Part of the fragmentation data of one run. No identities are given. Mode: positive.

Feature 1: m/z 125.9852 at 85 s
	55.925: 330
	56.962: 123
	60.983: 280
	67.923: 322
	68.947: 179
	69.929: 315
	70.941: 130
	71.927: 817
	72.933: 999
	74.010: 133
	75.021: 280
	76.029: 330
	77.032: 305
	78.046: 203
	86.011: 221
	101.033: 137
	102.045: 224
	115.050: 123

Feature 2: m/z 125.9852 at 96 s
	55.928: 503
	60.983: 388
	66.948: 142
	67.931: 339
	69.928: 250
	70.931: 794
	71.927: 999
	72.935: 522
	73.101: 130
	74.014: 112
	75.019: 179
	84.956: 246
	85.932: 145
	98.976: 104
	102.041: 168

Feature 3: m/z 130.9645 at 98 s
	55.928: 196
	57.923: 308
	59.924: 66
	60.983: 405
	62.983: 58
	71.923: 152
	72.932: 999
	74.934: 70
	76.929: 124
	77.035: 62
	81.931: 107
	83.936: 69
	88.909: 51
	89.934: 49
	98.960: 291
	100.955: 185
	115.959: 114
	124.965: 57

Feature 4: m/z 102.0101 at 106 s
	50.007: 999
	56.960: 157
	58.045: 39
	60.947: 596
	62.958: 108
	65.032: 69
	65.961: 85
	75.017: 62
	77.030: 197
	79.036: 88
	80.973: 59
	87.902: 88

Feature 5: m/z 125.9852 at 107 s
	55.928: 442
	59.924: 168
	60.978: 192
	66.042: 135
	67.931: 254
	69.931: 131
	70.937: 172
	71.923: 999
	72.930: 573
	74.016: 213
	75.019: 115
	78.042: 123
	83.919: 454
	84.956: 299
	86.957: 123
	102.037: 311
	111.002: 127

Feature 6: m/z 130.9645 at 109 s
	55.930: 252
	57.926: 141
	59.924: 107
	60.983: 396
	66.047: 57
	68.947: 71
	71.927: 173
	72.930: 999
	74.930: 57
	76.929: 54
	77.035: 59
	81.933: 77
	83.933: 61
	85.932: 85
	92.947: 61
	97.953: 79
	98.958: 203
	100.953: 123

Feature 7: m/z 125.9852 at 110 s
	51.932: 235
	55.927: 999
	60.978: 511
	63.013: 138
	67.923: 138
	69.933: 310
	70.939: 126
	71.925: 830
	72.932: 617
	73.935: 402
	77.033: 310
	78.993: 103
	84.957: 241
	92.900: 80
	93.056: 86
	96.959: 720
	110.959: 89
	112.009: 129

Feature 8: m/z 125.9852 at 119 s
	55.928: 163
	56.957: 116
	60.979: 190
	66.037: 150
	67.923: 95
	68.949: 150
	69.929: 262
	70.936: 177
	71.925: 999
	72.937: 819
	74.014: 122
	75.017: 204
	78.033: 88
	84.956: 449
	87.943: 116
	88.974: 133
	93.048: 129
	102.037: 238

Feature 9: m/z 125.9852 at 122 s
	54.930: 142
	55.927: 867
	56.052: 105
	56.959: 196
	60.976: 415
	67.950: 331
	68.979: 125
	69.929: 162
	70.932: 506
	71.925: 999
	72.926: 803
	74.016: 128
	75.015: 304
	77.033: 175
	78.991: 138
	84.959: 186
	87.944: 287
	102.049: 118

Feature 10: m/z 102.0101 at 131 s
	56.960: 80
	60.943: 73
	62.006: 118
	62.951: 550
	64.967: 100
	65.966: 66
	66.965: 69
	74.002: 41
	77.032: 211
	78.030: 999
	84.957: 86
	87.900: 66

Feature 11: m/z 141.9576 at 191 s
	59.924: 112
	60.979: 999
	62.974: 326
	64.956: 39
	72.928: 70
	77.035: 64
	78.042: 46
	79.053: 34
	82.934: 30
	83.923: 44
	84.956: 30
	89.032: 80
	91.053: 32
	102.045: 161
	102.888: 32
	115.050: 208
	127.055: 53
	128.061: 292

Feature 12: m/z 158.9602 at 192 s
	55.924: 144
	56.935: 37
	60.978: 106
	62.010: 131
	63.018: 399
	71.925: 191
	72.932: 999
	76.926: 53
	77.033: 172
	89.034: 662
	90.047: 34
	91.053: 48
	103.052: 49
	115.050: 74
	116.049: 45
	117.030: 35
	128.056: 130
	129.068: 52

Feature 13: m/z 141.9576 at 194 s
	59.923: 101
	60.979: 999
	61.921: 53
	62.977: 359
	67.925: 25
	72.930: 54
	77.033: 37
	83.921: 45
	84.957: 30
	89.038: 97
	89.963: 43
	90.911: 31
	91.049: 29
	100.957: 23
	102.039: 24
	115.053: 183
	127.019: 92
	128.056: 38

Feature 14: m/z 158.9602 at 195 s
	51.017: 51
	55.928: 122
	56.937: 34
	60.979: 135
	62.010: 204
	63.018: 423
	71.923: 258
	72.932: 999
	73.931: 29
	75.015: 37
	77.033: 113
	78.037: 31
	89.036: 803
	89.936: 43
	91.051: 53
	102.047: 30
	103.048: 29
	115.050: 55

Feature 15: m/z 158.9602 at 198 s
	55.925: 123
	56.935: 36
	60.979: 119
	62.008: 191
	63.016: 398
	71.923: 206
	72.932: 999
	73.936: 33
	77.032: 166
	78.042: 27
	79.049: 32
	89.036: 739
	91.051: 59
	105.067: 31
	115.057: 76
	117.036: 57
	126.894: 96
	129.056: 35

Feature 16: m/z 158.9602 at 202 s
	55.925: 284
	56.937: 44
	60.976: 132
	62.005: 140
	63.016: 514
	71.923: 259
	72.932: 999
	77.035: 184
	89.034: 680
	91.053: 77
	103.052: 31
	113.021: 58
	115.053: 132
	116.064: 33
	117.070: 33
	120.024: 31
	128.054: 89
	129.070: 39

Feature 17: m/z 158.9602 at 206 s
	55.928: 142
	60.979: 156
	62.011: 170
	63.016: 249
	71.925: 282
	72.930: 999
	73.931: 59
	77.033: 141
	79.051: 38
	80.927: 56
	83.018: 102
	89.034: 460
	90.043: 61
	91.053: 47
	115.050: 51
	123.999: 70
	128.063: 64
	140.906: 100

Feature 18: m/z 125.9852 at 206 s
	55.927: 674
	60.979: 518
	62.982: 903
	70.927: 229
	71.925: 999
	72.930: 425
	74.012: 622
	75.021: 722
	76.020: 273
	77.037: 345
	78.042: 245
	79.941: 225
	86.009: 189
	86.928: 341
	89.036: 634
	92.054: 698
	93.056: 353
	102.039: 329

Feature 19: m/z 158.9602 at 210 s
	55.927: 215
	60.979: 159
	62.010: 109
	63.018: 417
	71.925: 229
	72.933: 999
	76.927: 73
	77.033: 150
	78.046: 55
	87.009: 121
	89.036: 543
	89.938: 52
	91.048: 148
	115.050: 129
	116.056: 50
	120.019: 66
	122.066: 45
	157.083: 66

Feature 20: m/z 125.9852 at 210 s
	55.928: 393
	60.978: 147
	63.011: 147
	67.923: 228
	69.931: 253
	70.937: 174
	71.920: 496
	72.932: 444
	74.009: 999
	75.017: 285
	76.024: 228
	77.035: 189
	78.041: 226
	87.022: 110
	93.056: 160
	101.033: 110
	102.043: 250
	112.999: 120

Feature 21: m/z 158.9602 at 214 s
	55.927: 124
	56.931: 40
	59.923: 37
	60.981: 206
	62.010: 102
	63.016: 291
	71.925: 204
	72.933: 999
	77.033: 225
	79.047: 44
	89.036: 278
	91.049: 66
	102.045: 43
	103.054: 45
	107.043: 61
	115.050: 107
	120.026: 49
	128.065: 102

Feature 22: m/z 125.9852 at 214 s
	55.925: 440
	60.979: 238
	65.033: 285
	66.031: 194
	67.931: 987
	70.937: 218
	71.923: 785
	72.935: 591
	74.012: 999
	75.019: 527
	76.020: 250
	77.035: 884
	78.041: 353
	84.952: 210
	86.009: 214
	89.034: 170
	101.045: 178
	102.045: 385

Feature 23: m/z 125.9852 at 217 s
	55.924: 362
	60.981: 547
	62.016: 307
	66.037: 335
	70.931: 199
	71.923: 714
	72.932: 945
	74.012: 999
	75.017: 651
	76.027: 583
	77.033: 479
	78.044: 393
	84.976: 230
	86.011: 199
	93.050: 353
	98.010: 226
	102.047: 434
	103.052: 307

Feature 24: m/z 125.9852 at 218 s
	55.925: 451
	56.957: 168
	60.983: 630
	67.928: 257
	69.933: 190
	71.925: 477
	72.933: 455
	74.005: 999
	75.021: 403
	76.025: 328
	77.032: 570
	78.042: 354
	79.925: 212
	80.936: 403
	85.005: 745
	93.056: 242
	102.047: 332
	103.048: 171

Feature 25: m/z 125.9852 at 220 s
	55.928: 649
	60.978: 627
	67.923: 284
	68.937: 140
	70.936: 203
	71.918: 612
	72.933: 829
	74.010: 638
	75.014: 999
	76.027: 398
	77.033: 376
	78.044: 450
	79.937: 269
	80.938: 332
	84.940: 280
	92.048: 159
	98.012: 214
	102.043: 468

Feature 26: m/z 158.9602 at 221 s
	55.925: 175
	56.935: 79
	59.920: 54
	60.983: 247
	62.008: 160
	63.013: 298
	71.925: 322
	72.932: 999
	74.927: 115
	76.933: 151
	77.033: 118
	88.025: 153
	89.036: 431
	89.936: 64
	91.049: 120
	102.010: 55
	115.050: 207
	128.058: 122

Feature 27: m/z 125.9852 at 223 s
	55.925: 177
	60.978: 251
	67.926: 166
	69.931: 999
	71.923: 644
	72.937: 328
	74.009: 979
	75.019: 343
	76.031: 297
	77.033: 363
	78.041: 440
	79.939: 231
	85.005: 197
	86.009: 382
	87.022: 189
	91.051: 409
	93.058: 274
	102.043: 818

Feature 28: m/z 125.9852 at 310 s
	55.924: 343
	60.983: 374
	62.010: 331
	65.020: 313
	68.935: 257
	69.933: 502
	70.936: 264
	71.927: 496
	72.928: 374
	74.009: 809
	75.015: 484
	76.024: 276
	77.032: 791
	102.047: 999
	110.884: 405

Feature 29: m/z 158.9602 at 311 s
	55.927: 83
	60.981: 319
	62.006: 183
	63.014: 319
	71.923: 215
	72.932: 999
	73.935: 50
	75.015: 65
	77.033: 210
	78.994: 98
	89.034: 785
	90.045: 260
	91.049: 89
	102.045: 78
	115.050: 125
	118.037: 53
	120.015: 54
	128.063: 60

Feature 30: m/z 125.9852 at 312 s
	60.979: 315
	68.988: 205
	69.931: 205
	70.941: 387
	71.927: 679
	72.932: 602
	74.010: 368
	75.017: 631
	76.022: 249
	77.035: 488
	78.042: 315
	85.006: 521
	87.020: 306
	102.041: 999

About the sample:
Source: Tasmannia piperita
Mass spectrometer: Xevo G2 XS Tof
Preparation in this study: Plant extract analysed by UPLC-QTOF (Xevo G2 XS) in data-dependent acquisition mode.
Method: collision energy ramp 30-45 V
Material: plant extract
Data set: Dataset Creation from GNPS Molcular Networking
